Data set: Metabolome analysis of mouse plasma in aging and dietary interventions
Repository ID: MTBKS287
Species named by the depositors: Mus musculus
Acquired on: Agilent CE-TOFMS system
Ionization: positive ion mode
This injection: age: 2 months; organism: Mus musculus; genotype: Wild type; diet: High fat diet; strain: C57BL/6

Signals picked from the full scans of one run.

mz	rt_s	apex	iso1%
68.080	2280	2.6e3	-
66.182	2280	1.2e4	-
65.818	2280	1.2e4	-
101.009	2280	2.7e3	-
93.023	2282	5.9e3	-
75.046	2282	3.1e3	-
311.260	2283	4.4e3	-
116.986	2283	3.9e3	-
117.010	2283	2.6e3	-
66.024	2284	8.8e3	-
68.019	2286	4.0e3	-
66.671	2286	4.3e3	-
67.021	2286	3.2e3	-
66.005	2287	8.9e3	-
67.223	2288	3.0e3	-
67.304	2288	2.6e3	-
66.282	2288	7.1e3	-
66.596	2288	4.5e3	-
116.996	2289	5.1e3	-
219.054	2289	4.5e3	-
195.027	2289	2.3e3	-
66.488	2290	5.2e3	-
162.995	2290	4.0e3	-
66.159	2290	1.3e4	-
165.008	2290	2.6e3	-
66.305	2292	6.9e3	-
487.365	2292	2.8e3	-
101.009	2292	2.7e3	-
251.080	2293	2.3e3	-
68.020	2294	4.4e3	-
125.039	2294	2.4e3	-
165.015	2294	2.3e3	-
66.296	2295	7.0e3	-
67.379	2295	2.6e3	-
67.021	2296	3.3e3	-
68.076	2296	2.9e3	-
66.160	2296	1.3e4	-
385.297	2296	2.4e3	-
55.037	2298	1.0e4	-
66.277	2298	7.0e3	-
101.013	2298	2.4e3	-
51.105	2298	2.3e3	-
203.078	2298	2.9e3	-
311.260	2299	4.4e3	-
66.634	2300	4.2e3	-
87.080	2300	2.6e3	-
66.024	2300	8.5e3	-
66.644	2302	4.2e3	-
67.332	2302	2.6e3	-
133.039	2303	1.5e4	-
64.019	2303	2.7e3	-
67.285	2303	2.6e3	-
487.357	2304	3.0e3	-
116.996	2305	5.2e3	-
66.230	2306	9.0e3	-
182.032	2306	2.8e3	-
101.009	2306	2.5e3	-
251.074	2306	2.4e3	-
66.917	2306	3.4e3	-
65.925	2307	9.4e3	-
66.024	2308	8.5e3	-
93.019	2308	7.0e3	-
355.280	2308	6.2e3	-
487.365	2308	3.3e3	-
65.846	2308	1.1e4	-
311.254	2308	4.6e3	-
297.245	2308	2.5e3	-
55.037	2311	1.0e4	-
137.032	2311	2.6e3	-
67.417	2311	2.3e3	-
107.069	2312	3.3e3	-
152.047	2312	3.6e3	-
66.352	2313	6.5e3	-
311.260	2313	4.1e3	-
107.072	2313	3.7e3	-
66.766	2313	3.7e3	-
163.001	2314	3.1e3	-
75.049	2314	2.4e3	-
66.747	2314	3.8e3	-
64.997	2314	2.7e3	-
130.051	2315	2.8e3	-
251.080	2316	2.4e3	-
68.022	2316	3.9e3	-
66.832	2316	3.6e3	-
66.160	2318	1.3e4	-
66.681	2318	4.2e3	-
66.780	2318	3.8e3	-
66.954	2318	3.2e3	-
182.038	2318	2.8e3	-
68.076	2318	2.3e3	-
93.023	2318	5.4e3	-
151.094	2319	5.1e3	-
135.024	2319	3.5e3	-
182.032	2319	2.5e3	-
162.995	2320	4.0e3	-
83.149	2320	2.7e3	-
66.028	2320	8.8e3	-
66.408	2320	5.7e3	-
75.045	2322	2.5e3	-
68.018	2323	4.3e3	-
66.832	2325	3.7e3	-
413.323	2326	3.6e3	-
311.260	2326	4.2e3	-
311.254	2329	4.4e3	-
68.072	2329	2.4e3	-
101.009	2330	2.9e3	-
75.046	2330	2.5e3	-
65.738	2331	1.4e4	-
65.939	2331	9.2e3	-
66.019	2331	8.6e3	-
66.183	2332	1.3e4	-
182.033	2332	2.8e3	-
68.076	2333	2.7e3	-
66.945	2334	3.4e3	-
66.502	2335	5.2e3	-
66.160	2336	1.3e4	-
251.066	2336	2.6e3	-
211.024	2336	1.6e4	14
443.334	2336	4.6e3	-
116.986	2336	4.4e3	-
251.018	2336	3.1e3	-
68.022	2337	4.2e3	-
101.009	2338	2.4e3	-
75.081	2338	6.4e3	-
67.209	2338	3.0e3	-
233.006	2340	5.2e3	-
313.015	2340	3.8e3	-
487.358	2340	2.7e3	-
331.030	2341	3.9e3	-
101.012	2341	2.6e3	-
66.427	2342	5.6e3	-
67.313	2342	2.5e3	-
203.078	2342	2.4e3	-
135.028	2343	3.3e3	-
133.039	2344	1.4e4	-
64.017	2344	2.6e3	-
55.037	2346	9.7e3	-
107.072	2346	3.9e3	-
137.032	2346	2.5e3	-
165.008	2347	2.6e3	-
65.991	2348	8.6e3	-
93.019	2348	6.6e3	-
101.009	2349	2.3e3	-
66.024	2350	8.5e3	-
66.474	2350	5.4e3	-
125.039	2350	2.7e3	-
66.521	2351	4.9e3	-
162.995	2351	3.9e3	-
182.032	2351	2.9e3	-
66.879	2353	3.3e3	-
413.330	2353	3.3e3	-
67.294	2353	2.7e3	-
101.009	2354	2.6e3	-
297.245	2355	2.6e3	-
182.038	2355	2.5e3	-
93.023	2356	6.7e3	-
165.014	2356	2.7e3	-
311.260	2357	4.5e3	-
83.149	2357	2.6e3	-
385.297	2360	2.5e3	-
68.020	2360	3.9e3	-
165.008	2361	2.7e3	-
66.455	2362	5.4e3	-
251.073	2362	2.9e3	-
66.160	2362	1.3e4	-
65.986	2363	9.0e3	-
67.025	2363	3.2e3	-
67.002	2363	3.2e3	-
66.950	2364	3.2e3	-
97.171	2364	5.0e3	-
162.995	2364	3.9e3	-
97.202	2364	3.1e3	-
116.996	2365	5.4e3	-
66.507	2368	5.0e3	-
487.366	2368	2.9e3	-
101.012	2368	2.5e3	-
413.323	2369	3.6e3	-
125.039	2369	2.8e3	-
297.238	2370	3.1e3	-
182.037	2370	2.9e3	-
66.160	2372	1.3e4	-
66.870	2372	3.5e3	-
68.024	2373	4.0e3	-
385.290	2373	2.4e3	-
67.162	2374	3.3e3	-
64.980	2374	2.6e3	-
311.254	2374	4.5e3	-
66.926	2374	3.4e3	-
66.371	2376	6.5e3	-
66.983	2376	3.4e3	-
101.009	2376	2.9e3	-
68.020	2376	4.0e3	-
66.343	2378	6.3e3	-
66.460	2380	5.3e3	-
67.247	2380	3.0e3	-
64.984	2380	2.7e3	-
182.037	2380	2.4e3	-
175.024	2382	3.8e3	-
68.071	2382	2.6e3	-
87.081	2382	2.6e3	-
215.018	2383	6.5e3	-
116.996	2383	4.4e3	-
193.035	2383	3.8e3	-
97.171	2383	3.6e3	-
67.190	2384	3.2e3	-
263.003	2384	3.1e3	-
83.149	2384	2.5e3	-
66.973	2386	3.2e3	-
64.018	2386	2.6e3	-
66.028	2389	8.9e3	-
68.023	2389	3.8e3	-
182.032	2390	2.9e3	-
75.045	2390	2.3e3	-
385.297	2390	2.4e3	-
66.408	2391	5.5e3	-
197.229	2392	2.4e3	-
65.892	2392	1.0e4	-
311.254	2393	4.8e3	-
65.991	2394	8.8e3	-
311.259	2394	4.1e3	29
67.204	2394	3.0e3	-
183.215	2394	2.3e3	-
101.009	2395	2.5e3	-
66.024	2396	8.5e3	-
162.995	2396	4.3e3	-
101.013	2396	3.2e3	-
165.008	2396	3.0e3	-
195.027	2396	2.3e3	-
116.996	2396	5.4e3	-
66.851	2396	3.6e3	-
66.662	2398	4.2e3	-
64.022	2399	2.6e3	-
385.290	2399	2.3e3	-
413.322	2401	3.8e3	-
182.037	2401	2.8e3	-
55.037	2402	9.7e3	-
101.012	2402	3.1e3	-
163.001	2402	3.1e3	-
385.297	2402	2.5e3	-
65.958	2402	9.1e3	-
487.357	2402	3.0e3	-
67.011	2402	3.0e3	-
487.365	2403	2.9e3	-
297.244	2404	2.5e3	-
66.160	2405	1.2e4	-
66.531	2405	4.8e3	-
67.323	2405	2.8e3	-
68.076	2405	2.8e3	-
65.921	2406	9.7e3	-
66.028	2406	8.7e3	-
311.254	2408	4.4e3	-
183.215	2408	2.3e3	-
64.018	2408	2.8e3	-
65.897	2409	1.0e4	-
68.021	2409	4.1e3	-
97.171	2409	3.7e3	-
66.841	2409	3.5e3	-
66.983	2409	3.1e3	-
182.032	2410	2.9e3	-
66.870	2412	3.3e3	-
64.023	2412	2.4e3	-
51.106	2412	2.3e3	-
68.023	2413	3.9e3	-
165.007	2414	2.6e3	-
67.408	2414	2.4e3	-
129.032	2416	1.1e4	-
297.238	2416	2.7e3	-
487.364	2417	3.4e3	-
66.024	2419	8.5e3	-
311.260	2420	4.3e3	-
65.743	2420	1.4e4	-
107.069	2420	3.4e3	-
297.244	2420	2.8e3	-
162.995	2421	3.9e3	-
101.012	2421	2.9e3	-
66.258	2422	7.5e3	-
101.009	2422	2.5e3	-
64.886	2422	2.3e3	-
487.357	2424	2.8e3	-
182.037	2424	3.0e3	-
68.019	2425	4.2e3	-
66.954	2425	3.3e3	-
66.160	2426	1.3e4	-
355.280	2426	5.8e3	-
55.037	2427	9.9e3	-
65.981	2427	9.0e3	-
67.375	2427	2.5e3	-
151.094	2428	4.7e3	-
66.888	2428	3.5e3	-
64.018	2429	2.9e3	-
385.298	2430	2.5e3	-
68.023	2431	3.9e3	-
487.365	2431	3.0e3	-
97.202	2431	2.4e3	-
116.996	2432	5.6e3	-
135.028	2432	3.8e3	-
182.032	2432	3.1e3	-
101.013	2432	2.3e3	-
97.172	2432	3.7e3	-
385.290	2432	2.6e3	-
51.105	2432	2.3e3	-
116.991	2433	5.3e3	-
311.254	2433	4.5e3	-
66.597	2434	4.4e3	-
165.008	2434	2.9e3	-
487.358	2434	3.0e3	-
66.479	2436	5.3e3	-
66.024	2436	8.5e3	-
67.238	2436	2.9e3	-
66.230	2437	8.5e3	-
66.917	2437	3.3e3	-
413.323	2439	3.4e3	-
64.895	2439	2.3e3	-
162.995	2440	3.9e3	-
125.039	2440	2.7e3	-
267.228	2440	2.3e3	-
67.313	2441	2.5e3	-
87.080	2441	2.5e3	-
66.160	2442	1.3e4	-
66.305	2442	6.9e3	-
66.024	2444	8.7e3	-
107.072	2444	3.5e3	-
67.271	2444	2.9e3	-
65.902	2445	9.9e3	-
65.949	2445	9.2e3	-
55.037	2446	9.9e3	-
116.996	2447	4.8e3	-
413.323	2448	3.4e3	-
203.078	2448	3.2e3	-
83.149	2449	2.4e3	-
97.211	2450	2.3e3	-
164.984	2450	3.0e3	-
68.077	2450	2.7e3	-
67.006	2451	3.1e3	-
125.039	2452	2.7e3	-
101.009	2452	2.7e3	-
385.297	2452	2.3e3	-
355.280	2453	6.5e3	-
311.260	2453	4.6e3	-
487.365	2453	3.0e3	-
135.024	2454	3.7e3	-
182.032	2454	2.8e3	-
67.384	2455	2.4e3	-
87.082	2455	2.4e3	-
65.986	2456	8.6e3	-
68.998	2456	5.8e3	-
64.975	2456	2.5e3	-
183.215	2456	2.5e3	-
64.019	2458	3.1e3	-
68.018	2459	4.2e3	-
64.923	2460	2.3e3	-
66.757	2460	3.8e3	-
66.229	2461	8.3e3	-
66.578	2462	4.6e3	-
68.023	2462	4.1e3	-
66.029	2462	8.7e3	-
66.615	2462	4.4e3	-
66.681	2462	4.2e3	-
267.228	2463	2.3e3	-
311.254	2464	4.8e3	-
101.009	2464	2.8e3	-
66.343	2465	6.2e3	-
487.357	2465	2.8e3	-
162.995	2466	3.9e3	-
65.949	2467	9.1e3	-
355.280	2467	5.6e3	-
66.324	2468	6.7e3	-
182.033	2468	3.1e3	-
66.371	2470	5.9e3	-
101.012	2470	2.5e3	-
183.215	2470	2.4e3	-
66.296	2470	6.8e3	-
125.039	2470	3.1e3	-
55.037	2472	1.0e4	-
87.080	2472	2.6e3	-
385.297	2472	2.4e3	-
66.907	2473	3.4e3	-
66.361	2475	6.1e3	-
487.365	2475	2.7e3	-
355.280	2476	5.9e3	-
297.238	2476	2.6e3	-
116.996	2476	4.8e3	-
385.290	2476	2.3e3	-
66.766	2477	3.9e3	-
66.968	2477	3.2e3	-
68.075	2477	2.4e3	-
68.019	2478	4.1e3	-
66.808	2478	3.6e3	-
487.357	2478	2.9e3	-
65.855	2480	1.1e4	-
87.081	2481	2.6e3	-
107.072	2483	3.5e3	-
182.038	2484	2.7e3	-
65.958	2484	9.4e3	-
66.394	2484	6.2e3	-
66.728	2485	4.0e3	-
117.010	2486	2.4e3	-
487.358	2487	2.9e3	-
65.729	2488	1.5e4	-
65.808	2489	1.2e4	-
